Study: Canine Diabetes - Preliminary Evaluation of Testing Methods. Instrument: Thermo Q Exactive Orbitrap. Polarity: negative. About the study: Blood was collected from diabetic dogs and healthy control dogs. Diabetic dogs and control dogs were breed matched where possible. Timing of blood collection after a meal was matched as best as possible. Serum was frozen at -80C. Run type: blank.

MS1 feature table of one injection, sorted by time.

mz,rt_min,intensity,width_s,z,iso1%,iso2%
138.0423,0.05,1.5e5,1,-,-,-
187.0487,0.05,1.6e5,1,-,-,-
177.0531,0.05,1.6e5,1,-,-,-
217.0592,0.05,1.6e5,1,-,-,-
187.0375,0.05,1.6e5,1,-,-,-
173.0581,0.05,1.5e5,1,-,-,-
189.0643,0.05,1.5e5,1,-,-,-
227.0550,0.05,1.4e5,1,-,-,-
176.0215,0.05,1.4e5,1,-,-,-
186.0534,0.05,1.4e5,1,-,-,-
164.0580,0.05,1.3e5,1,-,-,-
96.0201,0.05,1.3e5,1,-,-,-
161.0580,0.05,1.3e5,1,-,-,-
194.0304,0.05,1.2e5,1,-,-,-
163.0266,0.05,1.2e5,1,-,-,-
201.0644,0.05,1.2e5,1,-,-,-
80.9163,0.05,1.1e5,1,-,-,-
204.0639,0.05,1.1e5,1,-,-,-
212.0439,0.05,1.1e5,1,-,-,-
214.0597,0.05,1.1e5,1,-,-,-
123.0565,0.05,1.0e5,1,-,-,-
218.0427,0.05,9.9e4,1,-,-,-
198.0534,0.05,9.6e4,1,-,-,-
213.0644,0.05,9.6e4,1,-,-,-
228.0390,0.05,9.3e4,1,-,-,-
203.0317,0.05,9.2e4,1,-,-,-
148.0629,0.05,9.2e4,1,-,-,-
160.0629,0.05,9.1e4,1,-,-,-
200.0328,0.05,8.8e4,1,-,-,-
176.0581,0.05,8.7e4,1,-,-,-
190.0372,0.05,8.7e4,1,-,-,-
226.0596,0.05,8.7e4,1,-,-,-
200.0691,0.05,8.4e4,1,-,-,-
214.0484,0.05,8.3e4,1,-,-,-
227.0435,0.05,7.0e4,1,-,-,-
216.0640,0.05,6.8e4,1,-,-,-
199.0376,0.05,6.5e4,1,-,-,-
242.0661,0.05,6.3e4,1,-,-,-
211.0485,0.05,6.1e4,1,-,-,-
217.0477,0.05,5.9e4,1,-,-,-
177.0421,0.05,5.8e4,1,-,-,-
95.0361,0.05,5.7e4,1,-,-,-
230.0545,0.05,5.7e4,1,-,-,-
241.0708,0.05,5.5e4,1,-,-,-
261.0605,0.05,4.9e4,1,-,-,-
216.0752,0.05,4.7e4,1,-,-,-
204.0526,0.05,3.8e4,2,-,-,-
82.0406,0.06,1.6e5,1,-,-,-
125.9000,0.06,1.5e5,1,-,-,-
850.5610,0.06,1.5e5,1,-,-,-
104.0253,0.06,1.4e5,2,-,-,-
175.0624,0.06,1.3e5,1,-,-,-
171.0676,0.06,1.3e5,1,-,-,-
186.0783,0.06,1.3e5,1,-,-,-
162.9825,0.06,1.3e5,1,-,-,-
203.9370,0.06,1.2e5,1,-,-,-
150.0671,0.06,9.6e4,1,-,-,-
201.0533,0.06,8.5e4,1,-,-,-
134.0724,0.06,8.2e4,1,-,-,-
91.0298,0.06,7.9e4,2,-,-,-
168.9896,0.06,7.5e4,1,-,-,-
173.0827,0.06,7.0e4,1,-,-,-
121.9997,0.06,5.4e4,1,-,-,-
189.0421,0.06,3.6e4,1,-,-,-
194.9242,0.06,1.7e5,1,-,-,-
826.5600,0.06,1.7e5,1,-,-,-
328.9038,0.06,1.5e5,1,-,-,-
252.9034,0.06,1.3e5,1,-,-,-
148.9188,0.06,1.2e5,1,-,-,-
216.8534,0.06,1.2e5,1,-,-,-
452.9228,0.06,1.1e5,1,-,-,-
102.9330,0.06,6.2e4,1,-,-,-
318.8724,0.06,5.7e4,2,-,-,-
378.9186,0.07,1.6e5,1,-,-,-
136.8629,0.07,1.6e5,2,-,-,-
260.9162,0.07,1.4e5,1,-,-,-
113.9808,0.07,1.4e5,1,-,-,-
143.9238,0.07,1.2e5,1,-,-,-
320.8877,0.07,1.1e5,2,-,-,-
137.0243,0.07,9.5e4,1,-,-,-
213.0546,0.07,9.3e4,1,-,-,-
145.9418,0.07,7.7e4,1,-,-,-
336.8587,0.07,6.6e4,1,-,-,-
257.9184,0.07,6.4e4,1,-,-,-
377.0053,0.07,5.6e4,2,-,-,-
95.0248,0.07,1.7e5,1,-,-,-
164.0467,0.07,1.7e5,1,-,-,-
308.8639,0.07,1.6e5,1,-,-,-
137.0357,0.07,1.4e5,1,-,-,-
121.0408,0.07,1.4e5,1,-,-,-
127.0514,0.07,1.4e5,2,-,-,-
184.9290,0.07,1.3e5,2,-,-,-
140.9862,0.07,1.3e5,2,-,-,-
97.0405,0.07,1.1e5,1,-,-,-
177.9000,0.07,1.1e5,2,-,-,-
166.0622,0.07,1.1e5,1,-,-,-
255.9163,0.07,1.1e5,1,-,-,-
150.9829,0.07,9.8e4,2,-,-,-
207.9312,0.07,8.4e4,1,-,-,-
186.9313,0.07,8.3e4,1,-,-,-
185.9334,0.07,7.9e4,1,-,-,-
140.9394,0.07,7.7e4,2,-,-,-
82.0293,0.07,7.1e4,1,-,-,-
133.9103,0.07,5.9e4,2,-,-,-
98.0357,0.07,5.8e4,2,-,-,-
99.9489,0.07,5.8e4,1,-,-,-
237.9112,0.07,3.5e4,1,-,-,-
179.9364,0.07,3.4e4,1,-,-,-
362.8755,0.07,2.8e4,2,-,-,-
196.8944,0.07,2.8e4,1,-,-,-
124.0278,0.07,1.6e5,1,-,-,-
155.9915,0.07,1.4e5,1,-,-,-
157.0255,0.07,1.0e5,2,-,-,-
102.0195,0.07,8.6e4,23,-,-,-
139.0150,0.07,7.8e4,1,-,-,-
344.8799,0.08,1.2e5,3,-,-,-
199.9813,0.08,1.0e5,2,-,-,-
171.9105,0.08,9.7e4,2,-,-,-
229.9158,0.08,9.2e4,3,-,-,-
254.8845,0.08,6.4e4,3,-,-,-
290.8612,0.08,3.4e4,3,-,-,-
185.9131,0.08,1.6e5,2,1,16,-
227.9004,0.08,6.0e4,7,-,-,-
72.0085,0.08,4.2e4,4,-,-,-
216.9393,0.08,3.8e4,8,-,-,-
366.8611,0.08,3.1e4,2,-,-,-
234.9026,0.08,3.0e4,2,-,-,-
324.8998,0.08,2.7e4,3,-,-,-
91.9985,0.09,3.2e4,4,-,-,-
305.9415,0.09,3.1e4,3,-,-,-
210.9972,0.09,2.6e4,5,-,-,-
244.0012,0.09,2.4e4,2,-,-,-
261.9517,0.09,2.8e4,4,-,-,-
112.0039,0.09,1.4e5,13,-,-,-
89.0240,0.09,6.3e4,3,-,-,-
115.0513,0.09,2.8e4,4,-,-,-
197.0222,0.10,3.6e4,4,-,-,-
174.0042,0.10,3.2e4,15,-,-,-
166.8332,0.10,3.1e4,2,-,-,-
126.9049,0.10,3.0e4,6,-,-,-
330.9233,0.10,2.5e4,3,-,-,-
158.8468,0.10,5.3e4,7,-,-,-
156.8952,0.10,4.4e4,9,-,-,-
98.9754,0.10,2.6e4,4,-,-,-
166.9243,0.11,1.1e5,28,-,-,-
154.8985,0.11,5.1e4,8,-,-,-
124.0040,0.11,4.4e4,11,-,-,-
128.0354,0.11,5.5e4,25,-,-,-
88.8995,0.11,4.2e4,2,-,-,-
132.9463,0.11,2.4e4,4,-,-,-
115.9908,0.12,6.2e4,9,-,-,-
136.9323,0.12,5.7e4,28,-,-,-
105.0190,0.12,4.2e4,10,-,-,-
140.0352,0.12,2.4e4,5,-,-,-
115.9989,0.12,6.6e4,21,-,-,-
205.8396,0.12,4.4e4,11,-,-,-
201.0150,0.12,3.7e4,14,-,-,-
89.0765,0.12,3.6e4,3,-,-,-
179.0561,0.12,3.2e4,6,-,-,-
87.0196,0.12,3.0e4,9,-,-,-
195.8109,0.13,1.4e5,7,-,-,-
199.8049,0.13,9.1e4,9,-,-,-
89.0749,0.13,4.3e4,3,-,-,-
186.0021,0.13,5.0e4,13,-,-,-
132.9698,0.13,4.3e4,14,-,-,-
115.0401,0.13,3.9e4,32,-,-,-
101.0243,0.14,9.4e4,28,-,-,-
71.0132,0.14,2.5e4,10,-,-,-
424.9200,0.14,5.5e4,28,-,-,-
100.9879,0.15,7.0e4,5,-,-,-
97.0039,0.15,6.4e4,19,-,-,-
137.9808,0.15,3.7e4,13,-,-,-
92.0067,0.15,1.5e5,9,-,-,-
211.9810,0.15,4.8e4,13,-,-,-
74.9613,0.15,2.5e4,1,-,-,-
162.9116,0.15,2.5e4,5,-,-,-
138.0309,0.16,1.5e5,11,-,-,-
112.0403,0.16,2.7e4,13,-,-,-
127.9991,0.16,4.4e4,21,-,-,-
182.9876,0.16,4.2e4,6,-,-,-
93.0283,0.16,3.4e4,7,-,-,-
74.0241,0.16,3.1e4,10,-,-,-
149.0090,0.17,5.6e4,18,-,-,-
229.9916,0.17,2.9e4,8,-,-,-
113.0242,0.17,5.2e4,27,-,-,-
155.9439,0.17,3.7e4,14,-,-,-
366.8615,0.17,2.6e4,2,-,-,-
101.0072,0.18,4.9e4,28,-,-,-
101.9750,0.18,4.6e4,17,-,-,-
153.9468,0.19,5.1e4,16,-,-,-
144.9917,0.19,2.9e4,3,-,-,-
184.9702,0.19,3.5e4,28,-,-,-
242.9064,0.19,2.5e4,2,-,-,-
115.0035,0.20,2.4e4,8,-,-,-
115.0148,0.20,6.3e4,81,-,-,-
99.0084,0.20,5.1e4,28,-,-,-
189.9992,0.21,4.8e4,28,-,-,-
231.9552,0.21,4.8e4,23,-,-,-
86.0073,0.22,3.0e4,12,-,-,-
255.8220,0.23,1.0e5,22,-,-,-
88.8986,0.23,6.0e4,1,-,-,-
88.8996,0.25,6.2e4,3,-,-,-
92.0066,0.26,1.5e5,4,-,-,-
202.9692,0.26,5.1e4,27,-,-,-
89.0750,0.26,8.0e4,4,-,-,-
118.9655,0.26,3.2e4,24,-,-,-
118.0298,0.26,2.7e4,4,-,-,-
90.9802,0.26,2.4e4,12,-,-,-
89.0766,0.27,4.5e4,1,-,-,-
88.9011,0.27,4.1e4,2,-,-,-
100.9879,0.27,8.2e4,11,-,-,-
89.0102,0.28,1.3e5,2,-,-,-
89.0238,0.29,1.4e5,12,-,-,-
207.8366,0.29,3.7e4,6,-,-,-
259.8160,0.29,2.7e4,9,-,-,-
257.8190,0.30,9.3e4,22,-,-,-
90.9802,0.30,2.5e4,13,-,-,-
92.0066,0.30,1.6e5,4,-,-,-
88.9010,0.32,4.9e4,1,-,-,-
352.9309,0.35,3.2e4,8,-,-,-
88.8989,0.35,8.7e4,1,-,-,-
89.0748,0.36,1.2e5,2,-,-,-
88.9003,0.36,1.1e5,1,-,-,-
450.8408,0.36,2.4e4,3,-,-,-
117.9863,0.37,1.5e5,32,-,-,-
92.0250,0.37,1.4e5,1,-,-,-
89.0767,0.37,4.7e4,2,-,-,-
244.9286,0.37,2.5e4,3,-,-,-
92.9743,0.38,6.5e4,139,-,-,-
186.9648,0.38,1.6e5,32,-,-,-
133.0142,0.38,1.5e5,30,-,-,-
530.8797,0.38,3.3e4,14,-,-,-
94.9715,0.38,2.8e4,13,-,-,-
100.9879,0.39,9.3e4,7,-,-,-
78.9585,0.39,2.4e4,3,-,-,-
246.9704,0.41,4.0e4,22,-,-,-
208.9468,0.41,4.3e4,27,-,-,-
88.9008,0.41,3.1e4,4,-,-,-
229.9630,0.41,2.4e4,4,-,-,-
103.0399,0.42,2.9e4,17,-,-,-
316.9476,0.44,2.6e4,10,-,-,-
286.9334,0.46,3.9e4,28,-,-,-
450.8405,0.46,2.7e4,7,-,-,-
176.9360,0.46,6.2e4,34,-,-,-
226.9277,0.46,2.8e4,11,-,-,-
230.9757,0.47,2.5e4,2,-,-,-
100.9879,0.48,9.9e4,3,-,-,-
178.9576,0.48,8.6e4,27,-,-,-
196.9205,0.48,8.1e4,33,-,-,-
138.9649,0.48,3.9e4,17,-,-,-
88.9650,0.48,1.7e5,2,-,-,-
157.9787,0.49,3.5e4,17,-,-,-
89.0752,0.49,5.1e4,2,-,-,-
100.9879,0.50,7.8e4,1,-,-,-
88.9655,0.51,1.5e5,3,-,-,-
180.9989,0.51,2.5e4,6,-,-,-
134.9939,0.52,1.6e5,32,1,3,-
230.8982,0.52,2.7e4,3,-,-,-
259.8162,0.53,2.8e4,1,-,-,-
100.9879,0.53,9.9e4,7,-,-,-
289.8605,0.53,2.6e4,3,-,-,-
420.8788,0.54,9.0e4,3,-,-,-
278.9798,0.54,5.4e4,7,-,-,-
296.9478,0.54,3.2e4,3,-,-,-
144.9776,0.54,3.0e4,3,-,-,-
214.9395,0.54,2.9e4,2,-,-,-
198.8084,0.54,2.8e4,3,-,-,-
215.8499,0.54,2.5e4,2,-,-,-
218.9697,0.55,1.2e5,2,-,-,-
376.8886,0.55,1.2e5,3,-,-,-
194.9896,0.55,1.2e5,2,-,-,-
222.9846,0.55,1.2e5,2,-,-,-
209.8337,0.55,1.1e5,3,-,-,-
246.9653,0.55,9.9e4,2,-,-,-
252.9462,0.55,6.6e4,3,-,-,-
89.0750,0.55,6.6e4,3,-,-,-
158.8467,0.55,6.4e4,3,-,-,-
192.9569,0.55,5.8e4,3,-,-,-
306.9432,0.55,4.7e4,1,-,-,-
332.9232,0.55,4.6e4,2,-,-,-
278.9017,0.55,4.4e4,3,-,-,-
177.8450,0.55,4.2e4,2,-,-,-
250.9076,0.55,4.0e4,2,-,-,-
244.9493,0.55,3.0e4,3,-,-,-
132.9723,0.55,2.7e4,2,-,-,-
217.9885,0.55,2.6e4,2,-,-,-
258.9303,0.55,2.6e4,3,-,-,-
368.9147,0.55,2.4e4,2,-,-,-
264.9361,0.55,1.6e5,2,-,-,-
190.9414,0.55,1.6e5,2,-,-,-
134.9880,0.55,1.6e5,2,-,-,-
280.9408,0.55,1.5e5,3,-,-,-
294.9466,0.55,1.3e5,2,-,-,-
496.8860,0.55,1.2e5,2,1,15,-
252.9963,0.55,1.1e5,2,-,-,-
125.8732,0.55,1.1e5,3,-,-,-
236.9415,0.55,1.1e5,2,-,-,-
140.9541,0.55,9.9e4,2,-,-,-
130.9558,0.55,8.6e4,3,-,-,-
334.9396,0.55,7.9e4,2,-,-,-
127.8702,0.55,7.6e4,3,-,-,-
216.9545,0.55,6.6e4,3,-,-,-
518.8669,0.55,6.1e4,2,-,-,-
290.9157,0.55,6.0e4,2,-,-,-
168.9306,0.55,5.8e4,2,-,-,-
163.8470,0.55,5.8e4,2,-,-,-
106.9928,0.55,5.8e4,2,-,-,-
212.9385,0.55,5.6e4,2,-,-,-
338.9160,0.55,5.3e4,2,-,-,-
272.9445,0.55,5.1e4,3,-,-,-
210.9496,0.55,4.7e4,4,-,-,-
452.8955,0.55,4.1e4,2,-,-,-
142.9510,0.55,4.1e4,2,-,-,-
179.8417,0.55,3.9e4,3,-,-,-
187.9782,0.55,3.9e4,2,-,-,-
182.9545,0.55,3.7e4,3,-,-,-
76.9816,0.55,3.4e4,2,-,-,-
232.9518,0.55,3.3e4,2,-,-,-
442.8616,0.55,3.0e4,2,-,-,-
224.9803,0.55,3.0e4,2,-,-,-
436.8514,0.55,3.0e4,2,-,-,-
362.9004,0.55,2.8e4,1,-,-,-
203.8442,0.55,2.8e4,2,-,-,-
278.9253,0.55,2.7e4,3,-,-,-
190.9758,0.55,2.6e4,2,-,-,-
246.9261,0.55,2.6e4,2,-,-,-
193.9935,0.55,2.6e4,2,-,-,-
94.9925,0.55,2.5e4,2,-,-,-
182.9670,0.55,2.5e4,2,-,-,-
244.9112,0.55,2.4e4,2,-,-,-
166.9332,0.55,1.6e5,2,-,-,-
232.9744,0.55,1.4e5,26,-,-,-
226.9446,0.55,1.3e5,2,-,-,-
332.8995,0.55,1.2e5,3,-,-,-
201.8020,0.55,1.1e5,3,-,-,-
225.0015,0.55,8.9e4,2,-,-,-
194.9282,0.55,8.6e4,2,-,-,-
426.8960,0.55,6.5e4,3,-,-,-
292.9312,0.55,6.5e4,2,-,-,-
161.8498,0.55,6.4e4,2,-,-,-
193.8156,0.55,6.2e4,2,-,-,-
122.9881,0.55,6.1e4,3,-,-,-
184.9436,0.55,5.2e4,2,-,-,-
248.9468,0.55,5.1e4,3,-,-,-
215.8682,0.55,4.7e4,3,-,-,-
166.8332,0.55,3.9e4,2,-,-,-
406.8894,0.55,3.9e4,2,-,-,-
362.9342,0.55,3.8e4,2,-,-,-
114.9844,0.55,3.7e4,3,-,-,-
392.8611,0.55,3.2e4,2,-,-,-
315.9063,0.55,3.0e4,1,-,-,-
254.9070,0.55,2.8e4,1,-,-,-
330.9063,0.55,2.8e4,2,-,-,-
428.8719,0.55,2.7e4,1,-,-,-
208.9405,0.55,2.6e4,1,-,-,-
187.8736,0.55,2.6e4,2,-,-,-
213.9573,0.56,6.9e4,3,-,-,-
196.9855,0.56,5.2e4,3,-,-,-
210.9230,0.56,5.2e4,3,-,-,-
342.9132,0.56,4.6e4,2,-,-,-
210.9137,0.56,3.5e4,5,-,-,-
231.9781,0.56,3.2e4,12,-,-,-
213.8530,0.56,3.2e4,2,-,-,-
200.9342,0.56,3.1e4,3,-,-,-
348.8717,0.56,3.1e4,3,-,-,-
132.9950,0.56,8.2e4,20,-,-,-
312.8955,0.56,4.3e4,5,-,-,-
157.8629,0.56,2.7e4,2,-,-,-
89.0768,0.57,3.1e4,3,-,-,-
348.9281,0.57,2.8e4,2,-,-,-
260.8975,0.57,3.3e4,4,-,-,-
212.9574,0.57,2.9e4,3,-,-,-
400.8869,0.57,2.6e4,2,-,-,-
270.9147,0.57,2.5e4,4,-,-,-
434.8691,0.58,4.4e4,3,-,-,-
240.9526,0.58,3.0e4,2,-,-,-
176.8256,0.58,8.9e4,2,-,-,-
320.8858,0.58,7.5e4,3,-,-,-
272.8984,0.58,4.8e4,3,-,-,-
124.9836,0.58,4.5e4,3,-,-,-
180.8621,0.58,3.2e4,1,-,-,-
191.9311,0.58,3.2e4,4,-,-,-
126.8810,0.58,3.0e4,4,-,-,-
230.9555,0.58,1.6e5,3,-,-,-
304.9139,0.58,1.5e5,3,-,-,-
240.8966,0.58,1.2e5,3,-,-,-
204.9794,0.58,1.1e5,25,-,-,-
228.9409,0.58,7.4e4,3,-,-,-
302.8986,0.58,6.9e4,3,-,-,-
242.8936,0.58,6.8e4,2,-,-,-
200.9536,0.58,6.6e4,1,-,-,-
198.9229,0.58,6.2e4,3,-,-,-
136.9323,0.58,6.0e4,3,-,-,-
188.9326,0.58,5.2e4,4,-,-,-
231.8946,0.58,4.5e4,3,-,-,-
186.8781,0.58,3.7e4,2,-,-,-
190.9137,0.58,3.7e4,3,-,-,-
282.9366,0.58,3.7e4,2,-,-,-
200.9199,0.58,3.6e4,2,-,-,-
181.9767,0.58,3.1e4,3,-,-,-
